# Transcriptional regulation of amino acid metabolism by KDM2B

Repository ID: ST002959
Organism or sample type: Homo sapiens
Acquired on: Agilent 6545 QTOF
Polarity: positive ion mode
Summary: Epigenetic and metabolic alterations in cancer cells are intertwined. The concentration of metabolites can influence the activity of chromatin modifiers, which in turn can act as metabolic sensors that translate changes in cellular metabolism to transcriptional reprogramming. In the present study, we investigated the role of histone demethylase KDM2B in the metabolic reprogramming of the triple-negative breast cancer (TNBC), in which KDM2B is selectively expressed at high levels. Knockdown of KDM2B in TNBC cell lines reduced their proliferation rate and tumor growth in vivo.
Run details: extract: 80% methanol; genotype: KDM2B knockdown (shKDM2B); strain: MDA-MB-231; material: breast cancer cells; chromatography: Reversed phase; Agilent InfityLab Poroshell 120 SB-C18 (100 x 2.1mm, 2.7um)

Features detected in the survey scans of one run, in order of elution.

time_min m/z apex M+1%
2.36 90.0553 1.4e6 -
2.36 201.0649 9.4e5 15
2.36 154.0471 9.1e5 -
2.36 177.1230 7.8e5 -
2.37 259.0921 2.9e5 -
2.38 158.0808 2.9e5 -
2.38 148.0423 2.2e5 -
2.40 219.1332 4.4e5 -
2.40 515.1097 2.7e5 21
2.40 190.9996 1.6e5 -
2.41 233.1127 5.4e5 -
2.41 238.0928 2.1e5 -
2.43 247.1282 1.0e6 11
2.43 260.1599 7.3e5 -
2.43 232.0263 4.8e5 -
2.44 115.0754 6.4e5 -
2.44 285.1776 6.4e5 16
2.44 447.2022 3.0e5 -
2.44 216.0537 2.2e5 -
2.44 578.2955 2.1e5 -
2.44 363.1198 1.8e5 -
2.44 448.2088 1.5e5 -
2.45 237.0862 4.4e5 -
2.45 362.1128 2.6e5 -
2.45 578.4400 2.3e5 -
2.45 277.0238 2.2e5 -
2.45 204.0861 1.7e5 -
2.45 432.2374 1.6e5 -
2.45 249.0284 1.5e5 -
2.45 138.0547 1.5e5 -
2.46 176.0654 4.3e5 -
2.46 177.1595 2.5e5 -
2.46 258.1080 1.6e5 -
2.46 112.0506 1.5e5 -
2.48 311.1229 9.1e5 12
2.48 184.0729 3.0e5 -
2.48 639.0970 2.2e5 -
2.49 323.0904 3.1e5 -
2.52 180.1014 5.8e5 -
2.55 220.0808 7.5e5 -
2.55 102.9704 5.4e5 -
2.55 278.1243 3.7e5 -
2.55 143.0811 2.6e5 -
2.55 294.0570 2.0e5 -
2.55 464.3729 2.0e5 35
2.56 176.0370 1.0e6 -
2.56 255.0966 2.5e5 -
2.56 90.9480 2.2e5 -
2.56 124.0391 1.7e5 -
2.56 201.0865 1.5e5 -
2.57 297.0564 3.5e5 -
2.57 91.0393 2.0e5 -
2.57 106.0500 1.8e5 -
2.58 210.1960 2.2e5 -
2.59 192.0861 5.4e5 -
2.59 191.1458 2.4e5 -
2.59 281.0795 2.1e5 -
2.60 285.1778 4.7e5 21
2.60 639.0976 3.0e5 -
2.60 216.0537 2.5e5 -
2.60 164.0913 2.3e5 -
2.60 323.1806 2.2e5 -
2.60 455.0884 1.9e5 -
2.60 363.1198 1.9e5 -
2.60 578.4397 1.6e5 -
2.61 447.2023 3.5e5 -
2.61 432.2374 2.7e5 -
2.61 435.2079 2.6e5 -
2.61 578.2952 2.5e5 -
2.61 253.1174 2.5e5 -
2.61 162.1120 2.4e5 -
2.61 448.2085 2.3e5 -
2.61 277.0238 2.1e5 -
2.61 347.1481 1.9e5 -
2.61 483.1780 1.7e5 -
2.61 550.4094 1.7e5 -
2.63 232.0263 4.4e5 -
2.63 362.1132 4.0e5 -
2.63 234.0264 1.6e5 -
2.63 108.0445 1.5e5 -
2.64 371.6038 2.3e5 -
2.65 267.1004 1.9e5 -
2.66 180.0862 3.1e5 -
2.67 239.1020 2.2e5 -
2.67 334.1598 1.6e5 -
2.69 339.0580 2.1e5 -
2.69 223.1644 2.0e5 -
2.69 364.1156 1.8e5 -
2.71 178.1070 1.1e6 -
2.71 149.9607 7.2e5 -
2.71 113.0346 2.9e5 -
2.71 366.1324 1.8e5 -
2.71 254.1016 1.8e5 -
2.72 177.9555 3.6e5 -
2.74 90.9480 2.2e5 -
2.77 402.0934 4.5e5 16
2.77 120.9808 4.5e5 -
2.77 90.0553 3.6e5 -
2.77 314.0907 2.8e5 10
2.79 295.1571 8.2e5 -
2.79 288.0638 4.1e5 -
2.80 312.1097 1.9e5 -
2.81 136.0614 7.5e5 -
2.81 304.6292 1.9e5 26
2.83 223.9793 8.4e5 -
2.83 237.9949 1.9e5 -
2.84 107.0524 6.9e5 -
2.85 261.1436 9.6e5 12
2.86 194.1169 3.4e5 -
2.86 136.9892 2.9e5 -
2.86 289.1503 2.1e5 -
2.87 167.9713 3.8e5 -
2.87 237.0861 3.4e5 -
2.87 191.9715 2.5e5 -
2.89 90.9480 2.0e5 -
2.91 191.1387 6.0e5 -
2.91 324.0672 4.0e5 -
2.92 160.0754 9.2e5 -
2.92 177.1018 6.2e5 -
2.93 203.1387 1.1e6 -
2.93 221.0915 9.2e5 13
2.93 276.1433 7.0e5 12
2.93 362.0848 6.7e5 14
2.93 135.1013 5.7e5 -
2.93 90.0916 3.4e5 -
2.93 209.1258 2.8e5 15
2.93 161.9809 2.3e5 -
2.93 445.1819 2.2e5 21
2.93 387.2703 1.5e5 -
2.96 152.0565 1.2e6 -
2.96 559.1503 7.6e5 25
2.96 552.1781 4.8e5 22
2.96 307.0435 2.3e5 -
2.96 369.0116 2.2e5 -
2.96 209.9817 1.5e5 -
2.96 306.0802 1.5e5 -
2.97 400.0301 3.5e5 12
2.97 313.0941 2.6e5 -
2.97 340.1412 2.0e5 -
2.97 235.1684 1.7e5 -
2.97 143.1065 1.6e5 -
2.97 562.2354 1.5e5 -
2.98 119.0856 4.4e5 -
2.98 249.0533 3.9e5 -
2.98 158.0962 2.6e5 -
2.98 176.0931 1.8e5 -
2.98 131.0701 1.5e5 -
3.00 191.1458 2.0e5 -
3.00 666.1307 1.7e5 25
3.02 150.9686 9.2e5 -
3.02 117.1023 5.3e5 -
3.02 194.1170 4.4e5 -
3.02 90.0553 3.3e5 -
3.02 193.9869 2.3e5 -
3.03 337.0801 2.3e5 14
3.09 162.0582 8.3e5 -
3.10 216.0299 2.0e5 -
3.11 262.1641 3.9e5 11
3.11 189.1229 3.9e5 -
3.13 362.1010 7.1e5 13
3.13 247.1283 2.1e5 -
3.13 239.1053 1.9e5 14
3.14 181.9868 1.2e6 -
3.14 269.1122 3.0e5 -
3.14 330.0588 2.6e5 -
3.19 104.1071 4.0e5 -
3.19 270.1441 3.3e5 14
3.19 161.9809 2.5e5 -
3.19 124.0391 1.7e5 -
3.20 152.0702 2.9e5 -
3.20 296.1236 1.6e5 17
3.20 334.1596 1.5e5 -
3.21 244.6442 1.5e5 27
3.22 91.0393 1.9e5 -
3.22 373.2069 1.9e5 -
3.25 253.1176 2.5e5 18
3.26 328.1499 2.5e5 -
3.26 469.1051 2.3e5 16
3.27 144.0653 6.6e5 -
3.27 204.0859 2.7e5 -
3.27 193.9868 2.2e5 -
3.28 194.1170 5.5e5 -
3.29 240.0933 1.8e5 24
3.31 499.1146 2.4e5 22
3.32 388.1757 3.2e5 30
3.33 189.1229 1.1e6 8
3.33 200.0913 3.6e5 -
3.33 263.1593 3.1e5 -
3.33 218.1015 2.5e5 -
3.34 454.1810 1.7e5 21
3.35 310.1385 1.2e6 14
3.35 129.0545 1.5e5 -
3.37 220.0630 2.4e5 -
3.37 408.1867 1.9e5 20
3.39 362.1549 1.6e5 18
3.40 151.0963 1.4e6 -
3.40 168.1228 8.0e5 -
3.40 196.1541 6.5e5 -
3.40 240.1608 1.7e5 -
3.41 215.0478 2.5e5 -
